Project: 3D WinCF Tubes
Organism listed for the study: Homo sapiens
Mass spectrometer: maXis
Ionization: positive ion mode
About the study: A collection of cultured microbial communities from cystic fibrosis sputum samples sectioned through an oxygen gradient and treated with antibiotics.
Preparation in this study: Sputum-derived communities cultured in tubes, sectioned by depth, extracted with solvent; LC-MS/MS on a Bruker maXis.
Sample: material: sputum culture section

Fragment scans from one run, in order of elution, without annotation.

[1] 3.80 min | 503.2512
114.1096:76 131.0167:74 139.1274:76 152.1041:84 155.0802:172 167.0953:86 172.1567:77 183.1538:90 186.9151:85 207.0981:87 213.0857:79 229.1543:999 230.1577:141 247.1065:134 270.0615:75 280.0638:75 280.1303:79 335.9990:86 370.9745:72 372.1576:117 408.2435:94 475.2705:85

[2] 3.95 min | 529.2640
105.0634:137 115.0821:145 120.0806:163 130.0833:131 173.0630:224 183.1482:213 195.1213:139 203.1026:500 205.1148:131 216.1521:201 217.1308:264 218.0471:137 229.1505:147 244.1231:151 300.1549:999 301.1627:177 302.1673:183 382.9116:151 383.1900:137 402.1654:141 447.7083:145 469.3478:135

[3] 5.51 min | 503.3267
93.8893:51 123.1187:79 159.0713:69 163.0547:62 176.0886:81 187.1108:94 209.0450:65 238.0194:57 244.1274:54 244.1677:999 245.1703:218 260.1624:775 261.1699:268 306.9579:60 312.0884:53 333.1554:59 341.1599:53 360.3010:55 368.8600:53 405.2325:58 445.0577:65 482.1552:59

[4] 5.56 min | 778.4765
165.8434:57 184.0694:60 212.9865:60 217.0762:57 217.9528:62 260.1628:999 261.1671:199 261.2100:66 262.1679:112 333.2204:63 395.1988:54 403.0421:50 407.1993:56 409.1511:96 419.1024:58 456.0999:51 510.1270:61 538.2974:57 557.2134:59 580.9418:63 594.8712:62 734.3099:56

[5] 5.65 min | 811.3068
184.0692:42 241.0187:39 256.8461:45 291.1898:37 373.1442:33 402.3081:32 409.2476:45 410.1720:61 425.1364:999 426.1379:355 426.1917:44 426.3201:33 427.1371:134 440.9612:38 486.0693:34 559.1813:39 579.1751:35 634.1505:35 668.8018:33 683.0399:36 705.1874:37 753.2736:33

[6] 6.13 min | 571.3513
50.0464:142 119.0959:145 136.0775:147 157.1518:137 159.0565:142 233.0258:135 244.9609:154 256.9614:145 285.1939:162 286.1790:999 287.1843:277 287.2117:142 311.8255:145 344.1226:132 368.1012:142 401.1219:152 411.1772:154 437.1980:419 438.1942:198 438.2906:159 469.9512:130 473.9588:157

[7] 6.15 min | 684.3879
86.9328:129 110.1147:114 173.0497:172 177.0527:138 268.0657:131 268.1651:124 269.1653:122 270.1855:999 271.1905:327 286.1846:119 296.1910:160 332.1655:138 356.0685:141 384.0166:126 437.1461:141 437.1929:599 437.2458:198 438.1923:362 521.1367:124 527.0984:157 564.9597:124 579.1899:155

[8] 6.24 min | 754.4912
121.0543:101 153.0374:103 196.1447:89 248.0790:103 249.1636:143 282.2742:101 338.2113:103 395.2711:103 418.9572:81 430.1636:103 437.1925:999 437.2734:96 438.2021:150 439.3277:113 456.0757:82 462.9705:106 493.9430:106 503.3759:98 521.9914:99 537.7134:114 566.8667:81 697.0416:96

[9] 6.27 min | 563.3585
110.0042:160 127.8303:128 159.0688:130 168.0444:114 184.0703:137 228.9228:118 249.1443:130 250.1840:139 272.1992:570 273.2051:662 274.1982:278 274.2170:135 288.1916:631 289.1951:561 290.1967:151 291.1529:137 292.1676:240 292.2088:160 294.1828:999 295.1854:126 295.2204:168 308.9219:118

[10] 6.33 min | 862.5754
133.9822:68 162.0511:68 176.0648:71 176.1044:55 184.0669:80 185.1635:65 186.0843:64 283.0290:74 286.7769:62 288.1944:999 289.1967:130 290.2020:111 300.1661:66 425.1803:77 437.2210:58 494.9897:74 518.9338:73 581.5127:57 603.5357:62 606.5746:92 641.2644:65 675.0735:80

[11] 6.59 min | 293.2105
56.0750:121 58.9925:105 71.9442:100 92.0473:112 120.0412:107 131.9763:121 136.9319:102 155.0735:142 159.0675:396 168.0812:275 172.0736:554 183.0656:175 184.0751:999 184.1099:96 185.0812:421 196.0725:135 198.0895:112 202.0286:114 208.1520:98 209.0872:105 210.0887:144 258.0870:89

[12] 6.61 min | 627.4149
159.0636:50 160.0840:53 172.0762:44 184.0721:36 196.8659:46 222.0838:46 223.0624:39 223.1545:39 284.9918:50 312.1876:41 313.9732:40 314.2099:999 315.2155:299 316.2154:168 357.9199:37 387.0257:41 415.2291:40 449.1961:41 487.0603:37 488.8651:44 498.2466:44 519.0691:40

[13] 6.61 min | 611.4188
112.8853:131 135.0172:118 141.8486:92 152.0108:111 164.9231:100 223.8231:122 248.0658:103 277.9748:105 298.2146:639 298.2849:113 299.2195:240 299.2469:107 302.2124:128 314.2093:999 314.2528:152 316.2139:100 338.2286:100 438.3936:94 465.3289:109 488.3071:105 522.2624:103 595.0797:103

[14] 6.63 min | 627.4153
107.9538:64 160.0756:64 164.0308:69 168.9064:67 172.0756:62 174.0553:69 195.0155:64 245.1937:79 253.0626:63 263.0768:62 296.2060:90 297.1976:68 314.2106:999 315.2154:231 341.3286:69 359.2261:61 371.0429:84 437.1940:74 459.2522:62 503.2853:65 518.3257:119 570.2542:64

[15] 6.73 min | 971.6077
104.1070:128 213.0534:46 229.0942:44 296.2903:42 299.1028:53 450.7879:66 455.3025:43 459.2520:63 460.2560:57 496.3385:180 497.3425:107 518.3234:999 518.6168:42 519.3228:375 520.3278:121 522.3311:59 576.2831:45 710.0742:41 714.4298:40 826.6132:42 915.5396:45 960.3751:42

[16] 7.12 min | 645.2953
154.9957:139 157.1139:165 165.0353:142 176.0804:170 184.0862:142 189.0898:155 228.0270:147 248.1658:139 268.2867:170 285.1393:139 286.9892:826 302.1700:147 341.1410:147 402.2960:196 465.2350:999 466.2336:587 466.3111:147 467.2363:196 478.2297:142 523.1392:157 560.1592:152 645.2950:433

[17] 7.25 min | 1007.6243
80.9454:76 104.1058:80 106.0477:62 184.0733:86 186.0816:88 196.0720:69 216.0671:65 310.3140:67 310.3490:61 321.1718:61 341.1967:93 341.3039:999 342.3080:199 482.3283:365 483.3249:220 525.3604:69 526.2859:140 527.3037:105 527.4091:66 548.2861:97 603.5040:70 879.5585:65

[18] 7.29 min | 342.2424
79.0518:103 158.0617:250 159.0671:932 160.0716:300 162.0562:217 172.0742:999 173.0785:141 174.0527:170 175.0609:222 176.0677:138 184.0737:185 186.0893:257 187.0889:109 188.0741:131 200.1038:330 213.0982:121 214.1231:170 242.1610:236 244.1311:206 324.2284:233 326.3329:105 342.2428:942

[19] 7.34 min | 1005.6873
184.0733:109 342.3218:95 361.9068:81 463.2694:82 464.3103:108 465.2410:84 482.3224:219 483.3270:162 504.3055:339 512.2043:91 524.3694:546 525.2706:76 525.3740:298 526.2860:999 526.3789:147 527.2916:298 528.3063:86 546.3580:75 710.1968:77 1001.5824:103 1002.5914:103 1003.5934:96

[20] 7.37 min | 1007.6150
177.1242:80 184.0701:326 205.8584:103 271.0947:82 341.3051:241 464.3074:97 465.2305:160 482.3232:212 498.3588:93 504.3080:509 505.3111:258 524.3724:999 525.3696:485 526.2886:879 526.3703:104 527.2954:220 528.2896:101 537.5005:90 546.3503:103 666.4400:82 684.6367:91 1002.5845:82

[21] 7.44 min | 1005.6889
104.1049:123 184.0742:60 341.3153:40 353.9747:36 438.1858:38 482.3268:39 483.3353:41 485.1717:35 488.2865:41 498.4142:47 504.3147:40 505.3018:60 506.3561:35 523.9541:40 524.3698:999 524.4631:44 525.3738:321 525.4978:35 526.3683:80 546.3535:92 548.2455:37 591.5358:36

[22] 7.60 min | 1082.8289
325.2232:93 333.9965:122 358.7430:97 481.2198:131 521.1123:116 545.9932:104 546.3526:116 599.4955:120 632.5330:97 723.4889:300 724.5154:97 726.4376:108 760.4789:99 780.5620:149 781.6171:216 782.5682:999 783.5672:435 784.5693:189 810.6056:106 838.7882:120 842.5750:112 1042.6394:95

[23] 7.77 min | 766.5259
115.1245:90 126.0562:92 157.0990:96 164.0052:126 184.0736:999 184.1070:92 185.0742:260 186.0798:100 260.1763:123 289.2593:97 310.3029:100 440.1848:99 466.3367:90 507.4004:381 508.4048:210 571.4628:128 577.5125:123 589.4846:258 590.4911:201 607.4825:174 630.4128:129 762.5931:112

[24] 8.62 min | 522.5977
104.1079:66 105.1062:90 121.0236:70 127.1504:71 147.1175:81 168.0115:84 169.0412:72 184.0760:89 185.0853:95 194.1979:77 197.1705:84 270.3157:82 278.1877:72 285.1805:68 302.3091:71 358.8767:72 369.9418:76 375.3949:68 383.3470:101 405.3531:73 485.2251:67 522.5975:999

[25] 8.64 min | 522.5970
135.0540:87 154.9610:81 182.1513:69 184.0722:66 189.1253:154 191.1125:80 212.1603:73 222.0925:65 239.1151:77 268.2997:72 270.3093:169 284.2940:73 304.2884:72 329.2477:91 332.1432:70 337.1945:70 367.0481:101 383.3589:69 389.3047:80 411.3895:69 521.0815:91 522.5952:999

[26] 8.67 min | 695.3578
126.0516:123 151.1148:123 165.0914:144 184.0708:300 203.0637:146 370.2463:113 391.2091:107 393.0824:140 442.2346:125 491.3769:111 511.4364:113 523.6754:130 525.1806:253 581.2391:582 582.2433:413 585.1409:111 637.3042:793 638.3198:354 659.2828:999 659.4110:125 693.4945:125 693.6783:130

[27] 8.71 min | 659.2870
120.9686:130 161.8687:83 167.1026:81 184.0719:237 204.0845:111 262.2421:80 286.1472:95 325.2095:80 394.0731:93 500.2969:106 521.4471:93 525.1918:102 565.4835:93 583.2678:184 585.2375:85 597.4092:81 622.6441:107 627.2010:88 639.3135:149 655.6750:92 656.5100:87 659.2886:999

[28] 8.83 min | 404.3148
95.0831:290 97.0667:322 100.0167:279 111.0466:435 120.0794:919 121.0613:311 121.0820:295 124.9447:290 138.1555:285 161.1282:328 166.0837:279 182.0831:494 184.0096:370 184.0741:999 264.2695:295 265.2699:440 279.1300:419 332.3239:295 336.3148:274 373.2739:376 384.3296:311 393.7370:370

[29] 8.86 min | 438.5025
98.9816:110 121.0994:117 145.0599:141 146.0888:152 156.9590:168 159.0179:126 169.1927:121 172.1141:139 185.0220:104 197.0744:119 208.2510:139 212.1568:157 222.1985:123 242.2508:101 254.1380:106 301.1161:150 325.3269:141 326.2992:249 336.3654:176 340.3291:110 419.3330:104 438.5019:999

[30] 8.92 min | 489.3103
105.0691:51 119.0802:44 130.0602:43 136.0793:44 152.0105:57 169.0741:39 187.0912:37 203.0552:43 213.1138:40 226.9444:47 284.9846:38 299.2843:59 350.2512:47 356.2702:61 368.3515:42 372.9324:44 388.3088:41 398.3461:53 472.4174:41 486.2965:52 487.4106:37 489.3108:999

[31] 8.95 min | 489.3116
102.0671:68 120.9620:67 121.0626:75 130.0535:83 146.8110:60 185.0739:71 202.0313:65 219.1017:69 224.1741:74 225.0977:63 240.2693:62 243.0505:60 278.2432:83 335.9218:71 344.1768:60 369.3415:65 369.3750:81 371.3531:63 414.8603:67 425.2452:68 443.3268:57 489.3119:999

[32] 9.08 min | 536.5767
98.0959:71 109.0969:72 116.1099:98 131.0711:76 137.1343:74 176.1227:74 184.0720:74 205.1941:70 224.2366:70 239.1859:87 257.2061:84 264.2610:80 284.2951:83 289.2290:80 290.1696:78 386.3102:72 397.3652:214 398.3667:71 473.3667:76 491.4660:75 534.8805:90 536.5754:999

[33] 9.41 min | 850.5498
87.9848:124 146.9771:120 184.0044:116 184.0721:999 185.0777:157 190.1079:144 243.1711:116 274.2780:144 437.2573:120 456.2775:116 588.5021:127 605.5552:118 643.6511:114 661.6107:202 663.6749:116 760.5847:129 782.5632:142 783.5588:251 785.3101:118 790.5746:116 792.5853:272 794.6077:195

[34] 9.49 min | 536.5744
90.9726:50 149.1345:41 184.8844:50 189.1250:54 255.1820:59 256.2548:46 264.2720:51 268.2960:42 282.2815:46 283.2822:52 284.2942:130 287.3096:42 308.9662:42 310.1764:50 336.9786:45 340.3588:50 353.7754:50 368.3990:42 397.3664:42 481.3203:42 497.3405:44 536.5757:999

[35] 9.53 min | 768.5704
59.0153:80 146.9818:195 147.0011:63 164.0049:138 183.1102:59 184.0718:999 186.0773:109 260.1605:240 260.1920:76 261.1680:123 396.3172:73 441.2359:73 508.3855:58 599.4787:65 624.5000:78 627.5344:58 629.5358:65 709.5112:89 711.5244:58 723.4880:96 724.4852:83 725.5032:108

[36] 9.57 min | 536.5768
88.0745:39 105.0673:45 128.0708:44 137.1297:39 173.1386:44 184.0802:40 186.1574:48 199.0110:56 202.0597:45 223.9481:39 258.2466:45 282.2786:89 284.2924:170 297.1325:40 325.3281:43 365.9829:42 397.3674:41 405.1794:55 487.2535:47 520.5013:43 533.3876:41 536.5759:999

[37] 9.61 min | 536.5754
81.0687:85 85.0249:76 86.0637:114 88.0726:85 92.0529:77 151.0075:77 159.1588:78 168.0342:74 193.1046:90 193.1986:85 267.1159:88 282.2762:76 284.2958:80 321.1215:101 393.0006:81 397.3633:74 460.4232:82 497.3580:80 504.8516:76 533.3788:106 533.4401:114 536.5764:999

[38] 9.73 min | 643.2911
98.9839:70 111.0826:64 144.0781:66 159.1163:64 184.0721:97 235.0476:50 280.0967:70 293.2016:56 306.9995:53 320.0681:60 351.2491:57 363.2386:49 367.3380:67 454.1365:52 472.2542:53 494.1184:49 501.6678:71 508.5526:49 509.5724:49 528.3723:59 558.5565:50 643.2907:999

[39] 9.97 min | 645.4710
83.0856:138 100.1162:164 113.1345:170 138.0902:170 140.0782:128 165.1169:124 171.0676:128 183.2259:128 227.1241:118 241.1572:118 257.1852:110 264.2643:188 276.1743:110 313.2731:126 333.2093:220 414.3053:130 482.2631:126 546.4210:124 642.4680:112 643.5318:202 643.6291:116 645.4746:999

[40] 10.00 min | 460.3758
154.0833:160 190.9039:135 193.0551:95 201.1142:120 259.9843:118 264.2712:99 321.2856:88 355.7084:101 367.0143:132 371.1350:126 402.4001:99 418.3256:659 418.3989:92 419.3405:198 420.3285:88 421.9970:92 443.4109:109 452.4225:97 457.1663:114 458.3104:101 458.4721:116 460.3716:999

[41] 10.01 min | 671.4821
65.0944:120 124.0866:112 133.0866:120 138.1255:94 152.1506:109 156.1414:86 157.1415:83 176.0384:83 206.1179:86 260.1638:109 264.2694:202 313.3136:88 333.2059:120 335.2126:137 342.2916:85 363.3144:120 389.2543:89 513.2794:88 607.4804:91 652.4474:100 669.4669:85 671.4850:999

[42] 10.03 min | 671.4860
117.1039:90 122.0995:134 137.1018:95 165.1147:93 170.1592:109 259.2092:136 275.0958:90 282.2820:112 300.2280:87 317.2153:131 333.2008:142 335.2340:96 336.2174:104 337.2680:87 361.2184:99 391.2495:104 429.1696:88 508.5392:95 665.4803:93 669.1879:101 669.4641:237 671.4846:999

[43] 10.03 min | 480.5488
107.0860:108 184.0695:113 184.2017:92 206.0095:111 208.0403:97 230.9936:141 254.2928:110 258.3075:95 269.0854:104 277.2199:115 280.3113:133 344.1146:113 366.1353:99 390.9191:92 391.3111:175 392.3099:221 394.3144:101 396.2549:94 420.3131:202 437.2542:88 437.3151:101 480.5507:999

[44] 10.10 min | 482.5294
125.0251:144 142.0334:175 151.1444:140 155.1221:162 171.0914:124 197.1003:140 220.1152:135 230.2419:126 231.2414:149 242.2765:122 255.2833:160 258.2813:122 321.3355:142 324.3680:140 325.2923:122 364.3647:137 435.4892:130 441.3705:128 459.3791:130 464.5255:162 480.5507:999 482.5366:936

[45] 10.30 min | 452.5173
74.9834:116 109.1048:114 150.0582:149 154.0562:112 157.0312:109 164.1142:114 170.1066:128 175.1420:142 260.1274:135 268.1980:114 355.3433:125 362.1582:139 376.1748:114 404.3827:121 405.3155:130 406.3144:142 408.3177:139 409.3265:114 415.3288:123 434.3322:216 450.3132:116 452.5172:999

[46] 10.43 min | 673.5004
90.9748:77 109.0991:76 136.0842:84 145.9357:85 148.0881:95 182.0524:74 202.8660:91 203.1407:76 220.2156:75 260.2055:76 317.2047:96 335.2172:210 339.2847:74 389.1917:94 391.2430:113 433.2811:79 547.7895:76 561.4074:90 564.3964:109 658.5320:75 671.4816:329 673.5010:999

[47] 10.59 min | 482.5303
132.0773:156 146.1019:148 184.8855:143 192.1260:158 198.2329:160 207.2131:151 226.2547:143 228.2352:173 230.2698:207 236.9999:158 255.2566:151 256.2656:245 280.2961:185 322.3470:299 336.3752:146 387.9193:151 438.3686:192 441.3011:143 464.5151:287 467.3698:180 480.5535:690 482.5266:999

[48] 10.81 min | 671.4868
111.0849:142 117.0847:149 227.1268:168 264.2800:131 271.2062:153 277.2118:129 283.2835:151 297.1433:131 313.2733:174 333.2192:181 335.2285:177 370.2477:134 439.3798:142 495.4459:136 533.3840:138 539.3183:129 543.8380:129 571.3952:136 606.4872:144 617.5048:200 631.5015:140 671.4880:999

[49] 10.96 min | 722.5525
125.0608:139 127.1525:174 183.0785:136 184.0733:442 185.0708:150 246.1475:165 272.1628:154 298.1206:136 313.2852:139 441.2792:159 460.2407:183 483.5315:136 543.5040:139 570.3309:185 574.4114:148 579.6498:136 605.5480:367 666.4832:539 667.4863:201 720.6048:154 720.6476:349 722.5580:999

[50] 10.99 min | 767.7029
116.1144:79 164.0062:63 184.0697:145 195.0009:56 230.1426:62 258.1448:59 260.1642:204 284.7172:66 286.1809:373 288.1950:999 289.2001:98 467.3672:98 469.3046:64 481.5204:106 493.3934:63 565.5583:62 575.5171:78 577.5265:70 627.5295:119 644.5140:65 709.5152:63 725.5022:62

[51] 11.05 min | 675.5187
101.0738:204 133.0867:216 195.1188:126 211.0594:135 240.1470:145 277.2272:173 339.2848:128 463.2615:133 493.2762:123 494.2878:128 591.4180:133 601.5291:123 604.8979:138 605.4847:130 632.4427:138 657.5469:135 658.6842:147 672.5508:126 672.6449:328 673.4572:237 673.5112:477 675.5144:999

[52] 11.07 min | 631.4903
77.0360:111 133.0936:128 176.0691:120 177.1063:105 197.0481:99 237.1531:109 252.2738:112 264.2625:116 265.2653:103 291.1949:103 319.2360:181 367.3777:97 404.9698:95 415.3039:132 444.3215:97 534.5107:111 545.2031:114 610.4556:132 628.4943:107 628.5852:114 629.4778:772 631.4933:999

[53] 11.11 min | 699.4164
81.0386:147 118.0937:156 124.9966:131 127.1460:161 166.0898:154 184.0724:999 214.1434:149 264.2713:161 282.2796:156 301.0975:133 359.2160:138 369.3765:156 448.2855:152 515.9461:135 632.4890:191 642.5174:138 674.8583:142 678.4134:156 696.6481:135 697.3726:177 697.4984:170 699.4166:687

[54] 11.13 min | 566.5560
80.0573:146 87.9162:154 109.0993:146 229.0856:142 236.2373:146 237.2385:139 239.2052:180 252.2682:139 260.2927:161 264.2698:586 265.2685:151 281.2932:250 282.2773:999 299.2998:146 309.3327:163 310.3111:492 311.3110:173 312.3182:166 341.8770:144 520.5808:149 521.5851:163 549.5740:146

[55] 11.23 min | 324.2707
99.0137:108 112.0238:119 112.0458:99 113.0334:80 114.0346:91 126.0357:125 126.1205:80 135.0651:88 154.0660:89 156.0661:77 182.0970:71 185.0652:111 197.1106:80 199.7989:75 234.1027:82 239.1327:80 239.8834:80 265.0655:72 280.1364:78 312.3818:74 322.3111:93 324.2689:999

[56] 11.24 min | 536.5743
96.0897:116 101.0710:110 116.9421:116 126.9299:145 156.1704:126 161.1304:118 171.0880:116 176.1536:108 190.8728:116 239.2403:108 271.3158:114 281.2952:207 282.2776:927 283.2791:296 284.2886:190 285.2994:108 299.3069:166 325.1116:120 341.3491:110 492.5457:172 493.5611:161 536.5768:999

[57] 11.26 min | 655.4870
109.1006:41 158.9777:38 176.0607:39 207.1314:41 230.1444:41 266.2774:45 284.3132:47 317.1997:44 339.3000:40 373.2265:72 375.1114:49 441.2726:41 492.5489:37 501.0203:40 521.3658:48 523.4467:37 560.3752:45 584.4953:38 590.4892:37 646.7448:52 653.4650:51 655.4872:999

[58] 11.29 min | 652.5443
93.0706:545 107.0862:518 109.1054:672 121.0935:590 123.1166:663 179.1434:518 204.9924:536 211.1458:518 264.2653:963 265.2748:599 283.3203:699 305.9525:608 312.3030:636 313.2776:636 317.2132:999 339.2850:608 340.2980:690 361.2454:554 373.2333:563 431.3845:536 458.0771:636 650.2821:527

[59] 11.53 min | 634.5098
90.0009:307 133.0800:405 165.1146:256 189.0927:287 233.0222:277 264.2686:835 264.2923:266 280.3030:333 302.2116:292 313.2727:266 320.2246:282 329.2841:261 360.9689:348 376.9748:287 399.0017:287 600.5916:297 631.4884:999 631.5873:466 632.4968:912 632.5575:527 632.6010:399 634.5146:640

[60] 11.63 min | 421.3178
110.0680:116 117.0493:107 141.0863:110 149.0271:161 168.0641:150 169.9092:204 184.8879:138 193.0786:125 196.1067:131 207.0870:129 211.0802:135 214.0918:129 265.1167:116 265.2202:114 277.1186:116 296.1376:138 337.1779:114 403.3262:138 404.3040:107 419.1608:107 419.3195:112 421.3169:999
